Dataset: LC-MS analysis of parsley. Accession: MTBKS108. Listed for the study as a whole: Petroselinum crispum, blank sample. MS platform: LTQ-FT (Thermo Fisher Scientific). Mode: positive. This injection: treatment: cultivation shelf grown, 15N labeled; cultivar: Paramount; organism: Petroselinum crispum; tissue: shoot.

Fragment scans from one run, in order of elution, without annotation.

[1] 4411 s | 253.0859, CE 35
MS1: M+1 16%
MAJOR (over 50%):
151.0072
MODERATE (10 to 50%):
128.9756; 225.1756; 238.1377
MINOR (up to 10%):
167.1373; 169.1145; 197.0863

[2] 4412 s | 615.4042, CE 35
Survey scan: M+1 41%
MAJOR (over 50%):
523.4181; 597.4193
MODERATE (10 to 50%):
221.0937
MINOR (up to 10%):
207.0996; 287.3583; 389.4145; 417.3924; 429.2963; 457.4096; 505.3306; 509.4050; 541.4915; 557.4246; 579.5319

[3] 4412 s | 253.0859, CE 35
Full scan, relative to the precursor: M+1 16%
MAJOR (over 50%):
151.0276
MODERATE (10 to 50%):
129.0389; 238.1968
MINOR (up to 10%):
197.1616; 225.2217

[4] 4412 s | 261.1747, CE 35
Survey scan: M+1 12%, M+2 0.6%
MAJOR (over 50%):
144.9969; 162.9164
MODERATE (10 to 50%):
243.1461

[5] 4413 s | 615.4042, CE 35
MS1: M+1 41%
MAJOR (over 50%):
524.4847; 525.5004; 598.4755; 599.5966
MODERATE (10 to 50%):
221.2037; 523.6600; 580.5821
MINOR (up to 10%):
389.2922; 506.5705; 507.4252; 510.4212; 542.3284; 558.5620; 581.4000

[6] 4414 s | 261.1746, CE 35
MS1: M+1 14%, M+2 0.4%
MAJOR (over 50%):
144.9739; 162.9328
MODERATE (10 to 50%):
243.1432

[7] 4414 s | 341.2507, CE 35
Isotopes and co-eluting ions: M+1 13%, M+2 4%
MAJOR (over 50%):
325.2830
MINOR (up to 10%):
307.3122

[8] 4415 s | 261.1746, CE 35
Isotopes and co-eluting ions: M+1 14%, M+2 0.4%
MAJOR (over 50%):
145.0351; 146.0152; 162.9772; 244.1532
MODERATE (10 to 50%):
164.0369; 243.1391

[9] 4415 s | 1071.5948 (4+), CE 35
MAJOR (over 50%):
908.4567; 1234.7847; 1235.5122; 1292.4684
MODERATE (10 to 50%):
409.3348; 508.4269; 783.3261; 844.2966; 909.2014; 1259.0818; 1259.8635; 1300.2218; 1321.4508
MINOR (up to 10%):
1316.0531

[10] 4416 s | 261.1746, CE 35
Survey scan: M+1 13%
MAJOR (over 50%):
145.0177; 162.9220
MODERATE (10 to 50%):
243.1470

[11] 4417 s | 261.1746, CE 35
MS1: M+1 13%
MAJOR (over 50%):
144.9919; 146.0711; 162.9538
MODERATE (10 to 50%):
163.9838; 243.1290; 244.1443

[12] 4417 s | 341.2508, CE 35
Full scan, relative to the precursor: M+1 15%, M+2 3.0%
MAJOR (over 50%):
325.2828
MODERATE (10 to 50%):
324.3996
MINOR (up to 10%):
307.3040

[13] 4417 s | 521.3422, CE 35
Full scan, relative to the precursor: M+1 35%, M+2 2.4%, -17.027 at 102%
MAJOR (over 50%):
261.2130
MODERATE (10 to 50%):
273.2024; 318.0347; 375.3637; 461.6942; 483.3844; 488.8965; 498.3906
MINOR (up to 10%):
176.9068; 283.2924; 336.2310; 353.1939; 396.8502; 413.3981

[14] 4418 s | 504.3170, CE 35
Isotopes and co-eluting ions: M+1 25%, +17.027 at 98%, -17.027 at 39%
MAJOR (over 50%):
477.4905; 486.4862
MODERATE (10 to 50%):
309.1391; 334.3393; 377.9962; 395.0337; 403.4254; 409.9109; 414.2364; 423.3116; 448.2204; 455.4343; 469.1214; 489.4652

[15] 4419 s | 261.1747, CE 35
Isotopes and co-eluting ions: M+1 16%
MAJOR (over 50%):
145.0052; 162.9723; 243.1549
MODERATE (10 to 50%):
146.0078; 164.0541; 244.1829

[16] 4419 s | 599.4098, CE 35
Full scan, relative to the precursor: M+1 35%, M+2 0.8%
MAJOR (over 50%):
507.4523
MODERATE (10 to 50%):
581.4208
MINOR (up to 10%):
203.0471; 221.1035; 233.1290; 261.1002; 281.2014; 364.3718; 377.3068; 391.4291; 435.2231; 441.4137; 493.4211; 563.4795

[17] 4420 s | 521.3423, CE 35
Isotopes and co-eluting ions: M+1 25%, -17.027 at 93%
MAJOR (over 50%):
261.2012
MODERATE (10 to 50%):
269.2733; 463.3439; 479.4111; 498.1140; 503.2327
MINOR (up to 10%):
249.0633; 273.0949; 373.3378; 423.7116; 491.2787; 499.2089; 510.4207; 511.7559

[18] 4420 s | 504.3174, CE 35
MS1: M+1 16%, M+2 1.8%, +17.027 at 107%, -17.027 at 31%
MAJOR (over 50%):
291.0739; 324.9878; 446.4892; 487.2510
MODERATE (10 to 50%):
170.9529; 229.1763; 281.3480; 341.2950; 441.1964; 444.2078; 471.0416; 485.5633; 486.4795; 490.3556

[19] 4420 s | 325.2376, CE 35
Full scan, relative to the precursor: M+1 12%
MAJOR (over 50%):
233.1349; 268.1944
MODERATE (10 to 50%):
215.1373; 269.2636; 307.2331
MINOR (up to 10%):
149.0269; 212.1430; 235.2017; 251.2522

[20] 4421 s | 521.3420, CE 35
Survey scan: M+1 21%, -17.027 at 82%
MAJOR (over 50%):
261.2547
MODERATE (10 to 50%):
503.2470
MINOR (up to 10%):
185.0577; 222.0179; 243.2357; 309.0303; 326.9449; 357.1249; 358.9032; 438.0020; 467.4365; 477.8442; 488.1870

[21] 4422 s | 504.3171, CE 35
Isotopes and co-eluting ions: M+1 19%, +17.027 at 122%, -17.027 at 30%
MAJOR (over 50%):
325.3715; 486.2021; 487.2911
MODERATE (10 to 50%):
271.3106; 286.1299; 335.2807; 375.3145; 445.4221; 458.7180; 459.8852; 468.4497; 482.2614; 489.0301

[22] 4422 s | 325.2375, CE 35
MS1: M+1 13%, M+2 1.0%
MAJOR (over 50%):
233.2007; 268.1659
MODERATE (10 to 50%):
215.1960; 269.2220; 307.2245
MINOR (up to 10%):
135.0260; 205.2214; 235.1676; 251.2245

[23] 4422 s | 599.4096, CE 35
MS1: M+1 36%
MAJOR (over 50%):
507.4878; 581.5551
MODERATE (10 to 50%):
221.1973; 281.1731; 441.3421
MINOR (up to 10%):
203.1855; 391.2558; 411.4574; 417.3751; 489.5092; 563.3710; 567.7231

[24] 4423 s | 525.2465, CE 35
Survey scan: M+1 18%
MAJOR (over 50%):
507.4926
MODERATE (10 to 50%):
159.1084; 181.0546; 276.9361; 285.1157; 337.3752; 367.0900; 413.3252; 424.8432; 433.4307; 471.7684; 501.9470; 506.3065; 516.5023

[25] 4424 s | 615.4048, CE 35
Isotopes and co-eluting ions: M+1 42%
MAJOR (over 50%):
523.4315; 524.4866; 597.4288; 598.5391
MODERATE (10 to 50%):
221.1415; 389.4101; 505.3825; 557.5519; 580.5206
MINOR (up to 10%):
509.3079; 510.4403; 541.5057; 558.5287; 579.4808

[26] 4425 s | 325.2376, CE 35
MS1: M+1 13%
MAJOR (over 50%):
233.1457; 268.1520
MODERATE (10 to 50%):
215.0649; 269.1354; 307.2198
MINOR (up to 10%):
134.9669; 149.1156; 205.2183; 212.1333; 235.1669; 251.2154

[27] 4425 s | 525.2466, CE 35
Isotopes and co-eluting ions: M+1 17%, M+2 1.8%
MAJOR (over 50%):
506.5537; 507.5107
MODERATE (10 to 50%):
305.2198; 337.2603; 409.1843; 440.4764; 445.3182; 465.4402; 466.3162; 470.4222; 480.7939; 482.4071; 489.0848; 508.2431

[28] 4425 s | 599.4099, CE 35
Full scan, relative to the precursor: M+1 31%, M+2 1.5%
MAJOR (over 50%):
507.4919; 581.5061
MODERATE (10 to 50%):
221.2173
MINOR (up to 10%):
197.2197; 207.0989; 249.2852; 391.3025; 399.3918; 417.3246; 423.4403; 441.3054; 489.3896; 493.4066; 563.4185

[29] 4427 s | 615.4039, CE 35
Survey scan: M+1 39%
MAJOR (over 50%):
523.4072; 524.4865; 597.4624; 598.5468
MODERATE (10 to 50%):
221.2015; 506.5464; 557.4102; 580.5386
MINOR (up to 10%):
389.3806; 390.3569; 505.4669; 509.3461; 510.4161; 579.4277

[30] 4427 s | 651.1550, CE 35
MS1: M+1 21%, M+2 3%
MAJOR (over 50%):
271.0630; 519.2078
MINOR (up to 10%):
433.1509; 475.2131; 565.1674

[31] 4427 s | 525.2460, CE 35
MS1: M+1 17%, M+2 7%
MAJOR (over 50%):
506.6154; 507.5164
MODERATE (10 to 50%):
155.9434; 331.2372; 335.1954; 348.9932; 415.5071; 483.8751; 488.5011; 502.2739; 503.9271; 515.5899; 516.4329
MINOR (up to 10%):
493.6602

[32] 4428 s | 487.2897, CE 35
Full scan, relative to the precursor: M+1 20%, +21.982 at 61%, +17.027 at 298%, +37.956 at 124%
MAJOR (over 50%):
469.4569
MODERATE (10 to 50%):
287.2241; 312.1614; 325.4023; 367.3706; 441.3528; 445.9461; 458.8778; 478.1516
MINOR (up to 10%):
266.3142; 351.1335; 375.0389; 399.3422; 451.4017

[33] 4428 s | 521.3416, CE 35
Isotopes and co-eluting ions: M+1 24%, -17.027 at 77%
MAJOR (over 50%):
504.3530
MODERATE (10 to 50%):
260.9906; 262.3131; 383.3036; 444.4525; 449.5271; 450.3101; 473.3193; 476.4053; 477.3925; 478.1769; 487.2440; 498.0177; 506.4909

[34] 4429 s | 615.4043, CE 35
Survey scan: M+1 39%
MAJOR (over 50%):
523.4053; 524.4291; 597.4797; 598.4536
MODERATE (10 to 50%):
221.2482; 389.3629; 509.4986; 557.5450; 579.4823
MINOR (up to 10%):
429.3846; 505.4599; 506.4609; 558.6749; 580.5202

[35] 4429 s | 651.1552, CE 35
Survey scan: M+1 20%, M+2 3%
MAJOR (over 50%):
271.0510; 519.2582
MINOR (up to 10%):
403.2092; 433.1654; 565.1652

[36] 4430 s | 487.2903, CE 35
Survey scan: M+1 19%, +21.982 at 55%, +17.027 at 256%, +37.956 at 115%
MAJOR (over 50%):
441.1427; 445.9384; 469.2672
MODERATE (10 to 50%):
239.2404; 287.3520; 325.3151; 343.2371; 359.9515; 380.1413; 423.2436; 426.4816; 445.0729; 451.3657; 478.1443

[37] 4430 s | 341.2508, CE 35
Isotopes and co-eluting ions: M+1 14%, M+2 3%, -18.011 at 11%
MAJOR (over 50%):
323.2599
MINOR (up to 10%):
121.0427; 135.0915; 149.0428

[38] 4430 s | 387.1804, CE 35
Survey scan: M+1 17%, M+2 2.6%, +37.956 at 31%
MAJOR (over 50%):
281.0793
MODERATE (10 to 50%):
118.9616; 126.9731; 232.8913; 245.1587; 263.0614; 265.2232; 339.7726; 341.4110; 343.1082; 369.3497
MINOR (up to 10%):
302.7918; 314.9833; 326.3918

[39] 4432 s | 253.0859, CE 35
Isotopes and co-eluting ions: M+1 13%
MAJOR (over 50%):
150.9228
MODERATE (10 to 50%):
238.0540
MINOR (up to 10%):
128.9874; 197.1034; 225.1801; 235.2079

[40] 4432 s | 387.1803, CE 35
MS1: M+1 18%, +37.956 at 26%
MAJOR (over 50%):
281.1260
MODERATE (10 to 50%):
119.0273; 126.9983; 263.1243; 265.0988; 341.2214; 369.3882
MINOR (up to 10%):
136.9122; 144.8255; 245.1809; 261.2211; 326.1198; 327.0457; 378.8130

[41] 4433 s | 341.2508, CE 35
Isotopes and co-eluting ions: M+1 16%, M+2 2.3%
MAJOR (over 50%):
323.2234
MINOR (up to 10%):
120.9819; 135.0629; 247.3092

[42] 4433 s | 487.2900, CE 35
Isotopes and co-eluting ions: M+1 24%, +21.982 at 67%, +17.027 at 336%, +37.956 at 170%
MAJOR (over 50%):
413.4663; 441.2202; 445.8485; 469.2267
MODERATE (10 to 50%):
180.1286; 285.0154; 318.7099; 323.2674; 367.0439; 371.4111; 385.3528; 395.3445; 431.3731; 478.1415

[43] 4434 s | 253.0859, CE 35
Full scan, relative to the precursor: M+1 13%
MAJOR (over 50%):
150.9432
MODERATE (10 to 50%):
225.1596; 238.1268
MINOR (up to 10%):
128.9638; 197.1114

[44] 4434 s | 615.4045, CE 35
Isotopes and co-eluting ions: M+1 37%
MAJOR (over 50%):
523.3713; 597.5250
MODERATE (10 to 50%):
221.1828
MINOR (up to 10%):
237.2337; 287.3317; 387.3977; 389.3645; 429.4318; 505.4977; 509.4147; 541.4703; 557.4761; 579.5546

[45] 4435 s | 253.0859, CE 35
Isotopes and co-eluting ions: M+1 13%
MAJOR (over 50%):
150.9663
MODERATE (10 to 50%):
152.0617; 238.1568
MINOR (up to 10%):
129.0221; 197.1403; 225.1423

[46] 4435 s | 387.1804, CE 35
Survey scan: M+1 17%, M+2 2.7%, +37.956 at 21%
MAJOR (over 50%):
126.9578; 263.1465; 281.1545; 368.6562; 369.4434
MODERATE (10 to 50%):
118.9495; 136.9911; 145.1103; 233.0435; 265.1962; 356.7850
MINOR (up to 10%):
222.9993; 226.9464; 355.2004

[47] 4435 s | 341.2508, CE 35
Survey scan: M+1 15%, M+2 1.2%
MAJOR (over 50%):
323.2686
MINOR (up to 10%):
247.2884

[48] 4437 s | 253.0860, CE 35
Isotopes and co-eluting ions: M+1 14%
MAJOR (over 50%):
150.9913
MODERATE (10 to 50%):
238.0108
MINOR (up to 10%):
128.9478; 152.0398; 169.0467; 179.0076; 197.0491; 225.0933; 235.1678

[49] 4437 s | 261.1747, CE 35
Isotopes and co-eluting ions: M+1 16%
MAJOR (over 50%):
144.9969; 162.9232
MODERATE (10 to 50%):
243.1306

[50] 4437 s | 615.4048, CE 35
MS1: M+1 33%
MAJOR (over 50%):
523.4565; 597.5452
MODERATE (10 to 50%):
221.1018; 505.4543
MINOR (up to 10%):
287.1513; 363.3262; 389.3666; 411.3708; 417.3337; 429.3643; 509.4473; 557.4178; 579.5266

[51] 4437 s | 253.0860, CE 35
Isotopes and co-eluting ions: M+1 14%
MAJOR (over 50%):
150.9700
MODERATE (10 to 50%):
151.9812; 238.0887
MINOR (up to 10%):
128.9125; 197.1193; 225.1440; 239.1087

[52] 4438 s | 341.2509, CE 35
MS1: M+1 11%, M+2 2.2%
MAJOR (over 50%):
325.1845
MINOR (up to 10%):
307.2982

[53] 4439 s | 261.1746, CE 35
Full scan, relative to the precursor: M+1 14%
MAJOR (over 50%):
144.9882; 162.9260
MODERATE (10 to 50%):
243.1200

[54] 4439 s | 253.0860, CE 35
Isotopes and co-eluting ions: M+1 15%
MAJOR (over 50%):
150.9619
MODERATE (10 to 50%):
152.0087; 238.1831
MINOR (up to 10%):
128.9051; 197.1962; 225.1309; 239.1135

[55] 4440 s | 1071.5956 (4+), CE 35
MAJOR (over 50%):
908.5417; 1234.6602
MODERATE (10 to 50%):
1235.3773; 1236.1152; 1259.5671; 1292.5686; 1300.2720; 1321.3617; 1364.6204
MINOR (up to 10%):
722.4445; 1227.5940; 1301.1182; 1537.4142; 1661.0284

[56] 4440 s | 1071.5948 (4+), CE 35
MAJOR (over 50%):
908.6704; 1234.8889
MODERATE (10 to 50%):
508.5163; 843.6539; 844.6954; 1235.8301; 1259.6228; 1292.4229; 1293.0890; 1321.6023
MINOR (up to 10%):
409.4349; 779.6666; 909.5125; 1248.9924

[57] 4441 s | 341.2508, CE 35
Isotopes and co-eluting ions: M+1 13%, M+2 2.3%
MAJOR (over 50%):
325.2775
MINOR (up to 10%):
307.2460

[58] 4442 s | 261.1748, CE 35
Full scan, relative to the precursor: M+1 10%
MAJOR (over 50%):
144.9590; 162.9248
MODERATE (10 to 50%):
243.2405

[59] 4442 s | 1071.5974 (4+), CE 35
MAJOR (over 50%):
908.6375; 1234.8589; 1292.3948
MODERATE (10 to 50%):
659.9290; 778.7451; 843.5691; 904.9088; 909.6920; 1248.6753; 1259.0474; 1259.7733; 1300.4116; 1321.7036
MINOR (up to 10%):
1042.1010

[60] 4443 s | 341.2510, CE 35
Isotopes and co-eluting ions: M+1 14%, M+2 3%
MAJOR (over 50%):
325.2896

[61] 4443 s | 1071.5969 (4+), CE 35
MAJOR (over 50%):
908.7961; 1234.9873
MODERATE (10 to 50%):
409.2961; 843.2709; 844.4080; 1235.8389; 1259.6155; 1292.5376
MINOR (up to 10%):
508.2336; 778.7787; 845.0133; 1107.5742; 1225.8032; 1322.0354

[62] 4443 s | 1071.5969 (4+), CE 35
MAJOR (over 50%):
1235.1165
MODERATE (10 to 50%):
416.5323; 844.5311; 908.4467; 935.2745; 967.7522; 1053.3875; 1132.8608; 1258.5924; 1260.6278; 1321.1935; 1574.9340; 1589.7633; 1753.3024

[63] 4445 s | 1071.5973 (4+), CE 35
MAJOR (over 50%):
908.5330; 1234.7742; 1292.5535
MODERATE (10 to 50%):
409.2548; 508.4407; 778.9067; 844.4762; 894.6881; 1235.4808; 1259.6025; 1282.0591; 1283.4199; 1321.5538; 1864.1482

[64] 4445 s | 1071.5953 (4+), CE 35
MAJOR (over 50%):
908.5928; 1234.8132; 1235.7786; 1292.8866
MODERATE (10 to 50%):
409.2333; 843.3002; 844.4510; 852.1725; 909.7118; 1107.3867; 1226.0596; 1259.4861; 1292.1199; 1547.2797

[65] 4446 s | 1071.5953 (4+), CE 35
MAJOR (over 50%):
1234.7477; 1292.9985
MODERATE (10 to 50%):
417.2899; 779.3159; 785.7460; 827.1740; 908.2637; 941.4220; 1235.4102; 1261.2634; 1300.7106; 1449.8214; 1537.5070; 1688.0193

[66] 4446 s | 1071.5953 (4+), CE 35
MAJOR (over 50%):
908.8071; 1235.2087; 1292.8759
MODERATE (10 to 50%):
409.3353; 508.4579; 843.3542; 909.7471; 1108.1373; 1236.0599; 1259.6638; 1300.8057; 1321.6664
MINOR (up to 10%):
844.5842; 1222.3070

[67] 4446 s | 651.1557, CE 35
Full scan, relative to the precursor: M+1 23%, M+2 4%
MAJOR (over 50%):
271.1678; 519.1396
MODERATE (10 to 50%):
272.1740; 520.2114
MINOR (up to 10%):
475.0738; 565.1367; 566.2177; 633.5244

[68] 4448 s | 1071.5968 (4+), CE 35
MAJOR (over 50%):
1234.7487; 1291.9481; 1753.3873
MODERATE (10 to 50%):
763.4249; 783.6188; 792.4843; 908.6505; 975.7822; 1053.0554; 1053.7209; 1169.8276; 1226.0945; 1502.1689

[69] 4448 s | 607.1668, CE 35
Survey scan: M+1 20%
MAJOR (over 50%):
271.0758; 475.1832
MODERATE (10 to 50%):
589.3467
MINOR (up to 10%):
516.9384; 588.4496

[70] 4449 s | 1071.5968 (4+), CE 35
MAJOR (over 50%):
908.4626; 909.1324; 1235.3625; 1292.7578
MODERATE (10 to 50%):
409.4047; 842.9644; 844.1523; 844.9960; 910.0226; 1234.6837; 1236.0764; 1259.6753; 1321.8252
MINOR (up to 10%):
1687.5236

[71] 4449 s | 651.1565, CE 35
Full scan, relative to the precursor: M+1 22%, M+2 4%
MAJOR (over 50%):
271.0543; 519.1452
MODERATE (10 to 50%):
272.1621; 520.1758
MINOR (up to 10%):
433.1016; 475.2941; 565.1792; 633.4487

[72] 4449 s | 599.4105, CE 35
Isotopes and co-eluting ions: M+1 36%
MAJOR (over 50%):
507.4416; 581.4152
MODERATE (10 to 50%):
221.1841
MINOR (up to 10%):
207.1883; 281.2157; 299.3344; 315.2784; 327.3920; 359.3889; 365.2899; 391.3027; 419.4056; 441.3885; 563.4719

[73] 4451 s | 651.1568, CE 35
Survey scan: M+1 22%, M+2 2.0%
MAJOR (over 50%):
271.1552; 519.2288
MINOR (up to 10%):
433.0837; 475.1041; 565.1161; 632.6824

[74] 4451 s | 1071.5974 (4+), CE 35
MAJOR (over 50%):
908.7937; 1235.0271; 1292.8645
MODERATE (10 to 50%):
409.1741; 843.3651; 844.7263; 909.5320; 1235.6931; 1259.6810; 1321.7848
MINOR (up to 10%):
508.4824; 900.0664; 1236.3264; 1300.7731

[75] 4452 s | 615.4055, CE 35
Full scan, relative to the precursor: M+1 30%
MAJOR (over 50%):
523.4833; 524.5151; 598.5539
MODERATE (10 to 50%):
408.2693; 506.1277; 510.4777; 597.5712
MINOR (up to 10%):
221.0980; 315.3417; 389.2050; 390.3498; 447.4398; 541.9931; 607.0854

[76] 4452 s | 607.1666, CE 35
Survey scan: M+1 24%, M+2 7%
MAJOR (over 50%):
271.1482; 475.2290
MODERATE (10 to 50%):
589.5176
MINOR (up to 10%):
403.2477; 588.7104

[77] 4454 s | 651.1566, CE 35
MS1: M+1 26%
MAJOR (over 50%):
271.1432; 519.2184
MINOR (up to 10%):
433.1078; 475.1588; 565.1927

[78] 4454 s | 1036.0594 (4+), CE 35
MAJOR (over 50%):
873.4763; 931.7216; 1124.2478; 1125.0131; 1144.6343; 1256.8923
MODERATE (10 to 50%):
761.7682; 787.5042; 872.7604; 949.5028; 1019.0549; 1603.8353

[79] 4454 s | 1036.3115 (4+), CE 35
MAJOR (over 50%):
1074.9526; 1103.8176; 1154.3547; 1189.2832; 1305.4254
MODERATE (10 to 50%):
726.3978; 732.1630; 803.6223; 843.2271; 946.3129; 967.9785; 1124.5492; 1125.2305; 1282.8677

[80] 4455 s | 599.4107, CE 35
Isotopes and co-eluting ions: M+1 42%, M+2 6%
MAJOR (over 50%):
507.4908
MODERATE (10 to 50%):
221.2046; 417.1710; 581.5533
MINOR (up to 10%):
209.1466; 211.1059; 291.3039; 364.2113; 371.3286; 435.4695; 441.4034; 541.8066; 563.6123; 580.8694

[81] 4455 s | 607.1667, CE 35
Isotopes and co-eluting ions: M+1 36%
MAJOR (over 50%):
271.1470; 475.1294
MODERATE (10 to 50%):
589.4425
MINOR (up to 10%):
588.5241

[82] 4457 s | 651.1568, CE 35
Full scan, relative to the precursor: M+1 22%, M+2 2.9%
MAJOR (over 50%):
271.0709; 519.2326
MINOR (up to 10%):
433.2143; 475.2692; 565.2167; 632.9932

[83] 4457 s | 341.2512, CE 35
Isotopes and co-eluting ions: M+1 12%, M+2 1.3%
MAJOR (over 50%):
323.3732
MINOR (up to 10%):
109.0289; 247.1751; 305.2003

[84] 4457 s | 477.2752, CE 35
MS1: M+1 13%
MAJOR (over 50%):
335.3033; 459.2793
MINOR (up to 10%):
243.1580; 261.2513; 273.1625; 415.2662

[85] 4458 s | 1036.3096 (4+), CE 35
MAJOR (over 50%):
996.6846
MODERATE (10 to 50%):
580.4101; 681.6719; 782.0232; 904.2177; 947.4220; 1011.4626; 1017.4845; 1021.2805; 1075.0331; 1075.9399; 1144.8906; 1304.2319; 1525.4332

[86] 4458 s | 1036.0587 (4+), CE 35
MAJOR (over 50%):
749.0179; 901.6620; 946.1056; 1017.5762; 1107.5392
MODERATE (10 to 50%):
509.4517; 654.5765; 711.7091; 725.6268; 813.4905; 1000.7546; 1116.1173; 1125.2261; 1282.3726

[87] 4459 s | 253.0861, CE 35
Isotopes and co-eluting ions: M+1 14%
MAJOR (over 50%):
150.9519
MODERATE (10 to 50%):
238.0713
MINOR (up to 10%):
128.9935; 167.0585; 179.1247; 185.0795; 197.1325; 225.0607; 235.1197

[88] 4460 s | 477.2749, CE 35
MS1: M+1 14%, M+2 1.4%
MAJOR (over 50%):
335.2766; 459.2137
MODERATE (10 to 50%):
415.2330

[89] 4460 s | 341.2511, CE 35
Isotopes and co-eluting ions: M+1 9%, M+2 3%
MAJOR (over 50%):
323.2722
MINOR (up to 10%):
135.0807; 149.1008; 247.2414

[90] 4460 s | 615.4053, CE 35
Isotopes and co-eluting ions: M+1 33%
MAJOR (over 50%):
523.4208; 597.5241
MODERATE (10 to 50%):
221.1583
MINOR (up to 10%):
287.3362; 377.3672; 387.2414; 389.3440; 429.3912; 471.0573; 505.4595; 509.3364; 541.6110; 557.4811; 579.6228

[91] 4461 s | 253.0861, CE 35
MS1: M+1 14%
MAJOR (over 50%):
151.0224
MODERATE (10 to 50%):
152.0383; 225.1615; 238.1011; 239.2078
MINOR (up to 10%):
128.8862; 197.1515; 226.1575; 236.2495
